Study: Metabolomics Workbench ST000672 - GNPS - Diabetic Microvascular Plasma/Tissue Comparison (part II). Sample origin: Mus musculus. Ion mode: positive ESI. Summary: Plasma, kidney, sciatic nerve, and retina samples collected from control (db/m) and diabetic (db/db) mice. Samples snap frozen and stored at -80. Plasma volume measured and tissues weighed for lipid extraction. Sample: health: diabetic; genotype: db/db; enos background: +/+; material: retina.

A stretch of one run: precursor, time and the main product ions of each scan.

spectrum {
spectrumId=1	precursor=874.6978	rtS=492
idx	mz	INTENSITY
1	184.072	9
2	689.641	40
3	787.593	2
4	816.642	100
5	816.712	2
}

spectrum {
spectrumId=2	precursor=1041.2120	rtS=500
idx	mz	INTENSITY
1	835.660	6
2	857.640	100
3	858.639	40
4	981.634	84
5	982.630	51
6	1037.383	3
7	1038.380	3
8	1041.206	16
}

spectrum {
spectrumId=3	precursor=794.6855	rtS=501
idx	mz	INTENSITY
1	132.139	4
2	184.073	4
3	264.268	9
4	605.565	3
5	614.630	3
6	653.542	38
7	735.526	4
8	735.566	5
9	736.575	17
10	794.679	100
}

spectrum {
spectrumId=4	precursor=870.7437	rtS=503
idx	mz	INTENSITY
1	184.073	25
2	685.603	16
3	726.504	14
4	783.584	24
5	785.585	99
6	794.690	32
7	810.595	25
8	812.607	100
9	812.714	15
10	867.903	22
}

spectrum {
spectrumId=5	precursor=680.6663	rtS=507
idx	mz	INTENSITY
1	59.063	12
2	264.265	1
3	439.202	2
4	495.260	4
5	551.326	6
6	604.602	4
7	607.391	8
8	663.451	27
9	678.486	1
10	680.665	100
}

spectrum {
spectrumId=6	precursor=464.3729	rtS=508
idx	mz	INTENSITY
1	73.078	1
2	74.099	40
3	88.115	8
4	343.012	4
5	381.177	5
6	391.280	3
7	429.363	3
8	447.096	3
9	447.117	9
10	464.377	100
}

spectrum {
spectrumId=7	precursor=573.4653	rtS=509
idx	mz	INTENSITY
1	59.063	21
2	500.443	9
3	573.464	100
}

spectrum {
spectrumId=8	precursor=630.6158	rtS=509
idx	mz	INTENSITY
1	252.268	2
2	262.249	11
3	264.268	21
4	280.266	2
5	282.273	4
6	557.510	5
7	600.602	2
8	612.602	8
9	613.432	3
10	630.610	100
}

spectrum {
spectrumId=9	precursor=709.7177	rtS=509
idx	mz	INTENSITY
1	59.064	4
2	88.114	18
3	543.346	4
4	604.588	8
5	604.608	8
6	622.614	7
7	650.549	4
8	664.449	5
9	664.480	5
10	709.709	100
}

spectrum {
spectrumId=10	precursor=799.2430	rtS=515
idx	mz	INTENSITY
1	59.063	6
2	149.023	7
3	279.157	4
4	391.284	26
5	392.286	24
6	739.561	8
7	740.549	4
8	740.573	5
9	760.581	3
10	799.247	100
}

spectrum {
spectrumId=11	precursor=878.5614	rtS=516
idx	mz	INTENSITY
1	184.073	12
2	737.646	1
3	791.631	5
4	820.657	1
5	878.564	100
}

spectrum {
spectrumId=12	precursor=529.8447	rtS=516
idx	mz	INTENSITY
1	163.012	3
2	259.097	2
3	367.194	100
4	368.197	7
5	491.243	6
6	509.357	16
7	509.373	6
8	509.398	2
9	529.848	53
}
